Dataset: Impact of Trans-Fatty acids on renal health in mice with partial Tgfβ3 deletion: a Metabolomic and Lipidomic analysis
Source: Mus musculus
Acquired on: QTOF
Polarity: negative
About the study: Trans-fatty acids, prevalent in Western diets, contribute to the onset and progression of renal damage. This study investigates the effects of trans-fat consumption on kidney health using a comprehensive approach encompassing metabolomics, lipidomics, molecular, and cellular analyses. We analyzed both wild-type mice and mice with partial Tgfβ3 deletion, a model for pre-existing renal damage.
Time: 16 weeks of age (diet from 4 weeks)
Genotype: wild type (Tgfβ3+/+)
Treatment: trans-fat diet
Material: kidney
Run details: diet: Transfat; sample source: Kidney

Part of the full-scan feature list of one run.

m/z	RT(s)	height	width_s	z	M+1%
452.849	1638	1.0e3	27	-	-
216.871	1639	1.4e3	83	-	-
311.962	1639	1.2e3	26	-	-
340.984	1639	1.1e3	34	-	-
131.996	1639	1.1e3	14	-	-
255.940	1640	1.0e3	35	-	-
248.881	1641	1.5e3	9	-	-
148.949	1641	1.2e3	26	-	-
470.837	1643	1.1e3	40	-	-
56.944	1643	1.0e3	30	-	-
494.873	1644	1.1e3	34	-	-
548.798	1644	9.9e2	14	-	-
180.916	1645	1.9e3	10	-	-
828.094	1645	1.1e3	42	-	-
372.900	1647	1.1e3	5	-	-
254.987	1647	1.0e3	7	-	-
213.916	1648	1.9e3	306	-	-
118.897	1648	1.1e3	6	-	-
337.205	1648	1.0e3	21	-	-
610.807	1649	1.0e3	7	-	-
326.876	1650	1.1e3	7	-	-
157.931	1650	1.1e3	30	-	-
233.945	1651	1.2e3	40	-	-
178.951	1653	1.5e3	422	-	-
293.878	1654	1.3e3	53	-	-
233.941	1654	1.2e3	7	-	-
439.816	1654	1.1e3	41	-	-
61.989	1654	1.0e3	22	-	-
219.966	1655	2.3e3	401	-	-
290.930	1655	1.1e3	12	-	-
478.824	1655	9.7e2	29	-	-
350.860	1656	2.0e3	246	-	-
128.933	1656	1.2e3	29	-	-
96.939	1657	1.1e3	70	-	-
106.926	1657	1.0e3	23	-	-
148.953	1658	1.1e3	8	-	-
418.847	1658	1.1e3	84	-	-
260.864	1658	1.1e3	17	-	-
444.013	1659	1.1e3	43	-	-
484.821	1659	1.0e3	17	-	-
953.106	1659	9.8e2	55	-	-
219.951	1660	1.7e3	32	-	-
326.876	1660	1.4e3	25	-	-
466.827	1661	1.4e3	166	-	-
303.914	1661	1.1e3	51	-	-
121.030	1661	1.1e3	59	-	-
465.918	1661	9.9e2	35	-	-
267.934	1662	1.1e3	88	-	-
148.949	1662	1.1e3	7	-	-
97.946	1662	1.1e3	12	-	-
56.964	1662	1.1e3	19	-	-
151.894	1662	1.1e3	29	-	-
337.205	1663	1.1e3	47	-	-
276.893	1664	1.2e3	9	-	-
200.987	1664	1.1e3	11	-	-
666.062	1665	1.6e3	346	-	-
291.881	1665	1.1e3	9	-	-
154.991	1666	1.1e3	11	-	-
128.899	1666	1.1e3	14	-	-
329.959	1666	9.7e2	12	-	-
225.897	1667	1.2e3	101	-	-
681.058	1670	1.3e3	311	-	-
344.862	1670	1.0e3	20	-	-
416.851	1670	9.9e2	12	-	-
452.850	1671	1.0e3	38	-	-
494.870	1672	1.1e3	44	-	-
173.909	1672	9.9e2	26	-	-
412.893	1672	9.7e2	19	-	-
342.851	1673	1.7e3	67	-	-
56.964	1673	1.2e3	10	-	-
84.939	1673	1.0e3	25	-	-
116.928	1674	1.2e3	55	-	-
225.026	1674	1.2e3	14	-	-
334.867	1674	1.2e3	6	-	-
56.944	1674	1.1e3	45	-	-
426.891	1675	1.2e3	29	-	-
174.907	1675	1.1e3	102	-	-
1028.121	1675	1.1e3	36	-	-
141.888	1675	1.0e3	22	-	-
386.983	1676	1.0e3	13	-	-
618.778	1677	1.4e3	238	-	-
372.899	1677	1.2e3	231	-	-
184.921	1677	1.1e3	136	-	-
889.116	1677	1.1e3	32	1	85
243.890	1677	9.9e2	16	-	-
367.902	1678	1.2e3	128	-	-
233.938	1678	1.1e3	6	-	-
124.930	1678	1.1e3	31	-	-
478.822	1678	1.0e3	76	-	-
74.954	1678	9.7e2	17	-	-
181.992	1679	1.2e3	36	-	-
118.897	1679	1.1e3	38	-	-
205.984	1679	1.0e3	51	-	-
297.901	1679	9.8e2	11	-	-
122.895	1679	9.7e2	9	-	-
276.897	1680	1.5e3	43	-	-
257.919	1680	1.4e3	42	-	-
404.855	1680	1.4e3	37	-	-
670.778	1680	1.2e3	187	-	-
489.829	1680	1.2e3	39	-	-
188.947	1681	2.3e3	182	-	-
116.986	1681	1.3e3	14	-	-
225.915	1681	1.2e3	100	-	-
323.895	1681	1.1e3	24	-	-
294.883	1681	1.1e3	23	-	-
219.951	1682	1.7e3	7	-	-
148.949	1682	1.1e3	11	-	-
800.955	1682	1.0e3	33	-	-
591.769	1683	1.1e3	36	-	-
131.996	1683	1.1e3	16	-	-
229.917	1683	1.0e3	17	-	-
412.893	1683	9.7e2	12	-	-
738.950	1683	9.7e2	25	-	-
203.891	1684	1.2e3	8	-	-
622.771	1684	1.1e3	114	-	-
157.931	1684	9.7e2	22	-	-
195.948	1684	9.6e2	36	-	-
952.106	1685	1.3e3	308	-	-
129.976	1685	1.2e3	56	-	-
480.817	1685	1.1e3	16	-	-
470.837	1685	1.1e3	38	-	-
534.807	1686	1.2e3	18	-	-
178.977	1687	1.2e3	8	-	-
296.991	1687	1.1e3	60	-	-
525.772	1687	1.0e3	66	-	-
328.843	1687	9.9e2	74	-	-
267.934	1688	1.2e3	90	-	-
255.940	1688	1.1e3	75	-	-
148.946	1688	9.8e2	12	-	-
392.883	1691	1.3e3	56	-	-
278.907	1691	1.1e3	40	-	-
365.888	1691	1.1e3	40	-	-
523.988	1691	1.1e3	31	-	-
828.094	1691	1.0e3	35	-	-
200.987	1691	9.9e2	15	-	-
191.947	1692	2.5e3	9	-	-
295.990	1692	1.6e3	112	-	-
384.863	1692	1.1e3	46	-	-
398.881	1692	1.1e3	37	-	-
448.975	1692	1.0e3	36	-	-
236.948	1693	1.3e3	57	-	-
233.945	1693	1.2e3	39	-	-
195.948	1693	9.7e2	14	-	-
303.913	1694	1.3e3	65	-	-
326.877	1694	1.1e3	11	-	-
344.860	1694	1.0e3	15	-	-
598.007	1694	1.0e3	10	-	-
556.812	1695	9.9e2	23	-	-
376.949	1696	1.3e3	75	-	-
128.932	1696	1.2e3	32	-	-
258.982	1696	1.1e3	152	-	-
232.892	1697	1.2e3	17	-	-
303.861	1697	1.0e3	16	-	-
281.951	1697	9.9e2	9	-	-
119.932	1698	1.1e3	21	-	-
742.955	1698	1.0e3	29	-	-
815.099	1699	1.2e3	69	-	-
56.964	1699	1.1e3	21	-	-
257.919	1699	1.0e3	16	-	-
754.745	1699	1.0e3	6	-	-
416.849	1699	9.8e2	10	-	-
276.898	1701	1.5e3	30	-	-
439.816	1701	1.1e3	14	-	-
494.868	1701	1.1e3	16	-	-
800.116	1701	9.8e2	17	-	-
178.954	1702	1.3e3	7	-	-
97.946	1702	1.1e3	13	-	-
131.996	1702	9.7e2	15	-	-
692.957	1703	1.0e3	47	-	-
141.889	1703	1.0e3	22	-	-
151.892	1706	1.0e3	29	-	-
377.948	1707	9.8e2	19	-	-
178.977	1708	1.7e3	25	-	-
470.834	1708	9.9e2	17	-	-
536.813	1708	9.8e2	28	-	-
957.967	1709	1.6e3	975	-	-
89.918	1709	1.1e3	79	-	-
494.872	1709	1.1e3	31	-	-
291.884	1710	1.1e3	36	-	-
484.822	1710	1.0e3	21	-	-
219.871	1710	9.7e2	18	-	-
392.882	1711	1.1e3	31	-	-
454.852	1711	1.0e3	36	-	-
498.787	1711	9.8e2	27	-	-
180.914	1712	2.0e3	9	-	-
622.770	1712	1.0e3	34	-	-
116.986	1713	1.2e3	23	-	-
121.029	1713	1.1e3	27	-	-
542.822	1716	1.3e3	216	-	-
221.025	1716	1.1e3	53	-	-
243.890	1716	1.1e3	5	-	-
600.970	1717	1.2e3	91	-	-
297.828	1717	1.0e3	54	-	-
184.921	1718	1.1e3	14	-	-
474.192	1718	1.1e3	26	-	-
642.960	1719	1.1e3	60	-	-
800.956	1719	9.7e2	42	-	-
195.946	1719	9.6e2	9	-	-
260.865	1720	1.3e3	30	-	-
290.932	1720	1.2e3	73	-	-
94.981	1720	1.1e3	35	-	-
91.022	1720	1.0e3	12	-	-
200.987	1720	1.0e3	8	-	-
84.939	1720	9.8e2	12	-	-
88.934	1721	1.4e3	399	-	-
148.950	1721	1.2e3	9	-	-
56.964	1721	1.1e3	25	-	-
416.849	1721	9.7e2	31	-	-
164.837	1722	1.2e3	38	-	-
264.870	1722	1.1e3	12	-	-
473.841	1722	1.0e3	14	-	-
303.862	1723	1.1e3	36	-	-
211.918	1724	2.2e3	659	-	-
194.951	1724	1.2e3	145	-	-
686.759	1724	1.1e3	115	-	-
157.999	1724	1.0e3	11	-	-
1036.152	1725	1.1e3	20	-	-
141.889	1725	1.0e3	28	-	-
219.951	1726	1.6e3	8	-	-
173.909	1726	1.1e3	60	-	-
828.094	1726	1.1e3	43	-	-
151.894	1726	1.0e3	9	-	-
591.768	1727	1.2e3	116	-	-
257.920	1727	1.2e3	33	-	-
116.928	1727	1.2e3	45	-	-
800.118	1728	9.9e2	47	-	-
326.876	1729	1.4e3	8	-	-
312.172	1729	1.1e3	34	-	-
470.838	1729	1.0e3	26	-	-
525.772	1729	1.0e3	34	-	-
439.816	1730	1.1e3	21	-	-
534.808	1730	9.8e2	38	-	-
670.777	1731	1.2e3	104	-	-
457.785	1731	1.1e3	13	-	-
201.893	1731	1.1e3	16	-	-
318.891	1731	1.1e3	26	-	-
118.897	1731	1.0e3	22	-	-
384.863	1731	1.0e3	10	-	-
437.814	1732	2.8e3	688	-	-
303.882	1732	1.4e3	25	-	-
219.872	1732	1.1e3	38	-	-
132.938	1732	1.0e3	11	-	-
129.976	1733	1.2e3	19	-	-
308.907	1733	1.2e3	46	-	-
128.932	1733	1.1e3	26	-	-
441.827	1733	9.9e2	6	-	-
323.893	1733	9.7e2	16	-	-
276.891	1734	1.0e3	7	-	-
890.115	1734	1.0e3	7	-	-
89.918	1734	1.0e3	15	-	-
788.945	1734	9.8e2	110	-	-
229.917	1736	1.1e3	22	-	-
494.869	1736	1.1e3	19	-	-
297.901	1736	1.0e3	55	-	-
404.855	1737	1.6e3	114	-	-
650.966	1737	1.2e3	69	-	-
97.946	1738	1.2e3	16	-	-
756.746	1738	1.1e3	14	-	-
302.927	1740	9.7e2	10	-	-
505.802	1741	1.8e3	692	-	-
157.931	1741	1.3e3	14	-	-
89.917	1741	1.1e3	8	-	-
148.941	1741	1.1e3	9	-	-
137.873	1742	1.4e3	92	-	-
294.953	1742	1.4e3	524	-	-
321.893	1742	1.3e3	23	-	-
96.939	1742	1.2e3	37	-	-
598.007	1742	9.7e2	14	-	-
838.941	1744	1.1e3	245	-	-
900.948	1744	1.0e3	36	-	-
236.928	1746	1.3e3	71	-	-
205.984	1746	1.1e3	38	-	-
471.838	1746	1.0e3	8	-	-
539.897	1747	1.1e3	9	-	-
91.022	1747	1.1e3	8	-	-
377.948	1747	1.1e3	10	-	-
731.051	1747	9.9e2	38	-	-
166.922	1748	1.2e3	92	-	-
225.915	1749	1.3e3	84	-	-
258.982	1749	1.3e3	89	-	-
384.862	1749	1.2e3	13	-	-
525.773	1749	1.1e3	74	-	-
439.816	1749	1.1e3	18	-	-
536.812	1749	9.9e2	66	-	-
225.897	1750	1.4e3	217	-	-
96.939	1750	1.2e3	53	-	-
365.890	1751	1.1e3	59	-	-
151.891	1751	1.0e3	14	-	-
533.021	1752	1.8e3	291	-	-
293.877	1752	1.2e3	55	-	-
260.865	1752	1.2e3	23	-	-
184.921	1752	1.2e3	86	-	-
56.964	1752	1.0e3	20	-	-
221.025	1753	1.1e3	34	-	-
312.172	1754	1.1e3	43	-	-
484.827	1754	1.0e3	9	-	-
412.894	1754	1.0e3	76	-	-
582.010	1754	9.6e2	7	-	-
239.947	1755	1.2e3	49	-	-
386.983	1755	1.1e3	17	-	-
352.923	1755	1.1e3	22	-	-
195.948	1755	9.9e2	9	-	-
324.888	1757	3.0e3	580	-	-
128.932	1757	1.1e3	19	-	-
203.890	1758	1.3e3	110	-	-
233.941	1759	1.4e3	41	-	-
257.920	1759	1.2e3	9	-	-
573.789	1760	1.4e3	381	-	-
550.799	1760	1.4e3	635	-	-
291.882	1760	1.2e3	28	-	-
178.977	1761	1.3e3	11	-	-
489.827	1761	1.2e3	73	-	-
233.946	1761	1.2e3	14	-	-
672.780	1761	1.0e3	41	-	-
394.976	1762	1.5e3	221	-	-
236.948	1762	1.3e3	62	-	-
122.895	1762	1.1e3	11	-	-
164.837	1762	1.1e3	28	-	-
618.783	1763	1.0e3	8	-	-
582.011	1763	1.0e3	14	-	-
806.066	1764	1.3e3	303	-	-
158.000	1764	1.1e3	7	-	-
204.891	1765	1.5e3	338	-	-
392.883	1765	1.2e3	64	-	-
326.877	1765	1.2e3	19	-	-
195.948	1765	1.1e3	11	-	-
430.022	1765	1.0e3	15	-	-
470.837	1766	1.0e3	31	-	-
151.892	1766	1.0e3	33	-	-
294.883	1767	1.2e3	48	-	-
157.931	1767	1.0e3	39	-	-
484.826	1767	1.0e3	10	-	-
308.862	1768	1.8e3	12	-	-
278.906	1768	1.1e3	55	-	-
162.933	1769	1.6e3	541	-	-
365.887	1769	1.0e3	19	-	-
129.976	1770	1.0e3	21	-	-
363.926	1770	9.8e2	16	-	-
178.977	1771	1.2e3	7	-	-
334.872	1771	9.9e2	7	-	-
219.951	1772	1.8e3	28	-	-
217.952	1772	1.0e3	26	-	-
340.985	1773	1.3e3	259	-	-
954.103	1773	1.2e3	293	-	-
534.019	1774	1.3e3	165	-	-
260.864	1775	1.1e3	13	-	-
489.831	1775	1.1e3	10	-	-
257.919	1775	1.1e3	14	-	-
128.932	1775	1.1e3	13	-	-
449.970	1776	1.8e3	289	-	-
670.029	1776	1.2e3	292	-	-
371.003	1776	1.1e3	8	-	-
467.915	1776	1.0e3	8	-	-
330.953	1777	1.7e3	8	-	-
276.897	1777	1.5e3	71	-	-
233.947	1778	1.1e3	10	-	-
293.881	1778	9.8e2	10	-	-
366.906	1779	2.7e3	703	-	-
878.087	1779	1.5e3	307	-	-
291.883	1779	1.2e3	13	-	-
384.863	1779	1.0e3	37	-	-
121.029	1779	9.9e2	10	-	-
377.948	1780	1.2e3	53	-	-
148.939	1780	1.1e3	7	-	-
393.172	1780	1.1e3	14	-	-
205.984	1780	1.1e3	37	-	-
302.926	1780	1.0e3	30	-	-
195.948	1781	1.2e3	46	-	-
815.099	1781	1.2e3	174	-	-
148.947	1781	1.1e3	32	-	-
141.888	1781	1.1e3	33	-	-
268.897	1782	3.1e3	666	-	-
188.947	1782	1.9e3	21	-	-
321.890	1782	1.5e3	9	-	-
328.843	1783	9.9e2	31	-	-
416.847	1785	1.0e3	18	-	-
686.756	1785	9.9e2	8	-	-
266.151	1785	9.9e2	10	-	-
257.922	1785	1.1e3	12	-	-
226.997	1785	9.8e2	12	-	-
556.812	1788	9.7e2	21	-	-
297.827	1789	1.1e3	145	-	-
538.806	1789	9.7e2	15	-	-
374.955	1790	2.6e3	281	-	-
460.000	1790	1.8e3	296	-	-
123.005	1790	1.6e3	329	-	-
365.889	1790	1.1e3	36	-	-
398.912	1790	1.1e3	39	-	-
1045.935	1790	1.1e3	98	-	-
334.868	1790	9.8e2	31	-	-
548.800	1791	1.1e3	12	-	-
311.961	1792	1.2e3	30	-	-
278.908	1792	1.0e3	15	-	-
119.932	1793	1.3e3	85	-	-
457.786	1793	1.0e3	50	-	-
140.995	1793	1.0e3	29	-	-
164.837	1795	1.1e3	44	-	-
121.030	1795	1.1e3	22	-	-
744.049	1795	1.0e3	27	-	-
471.837	1795	9.7e2	25	-	-
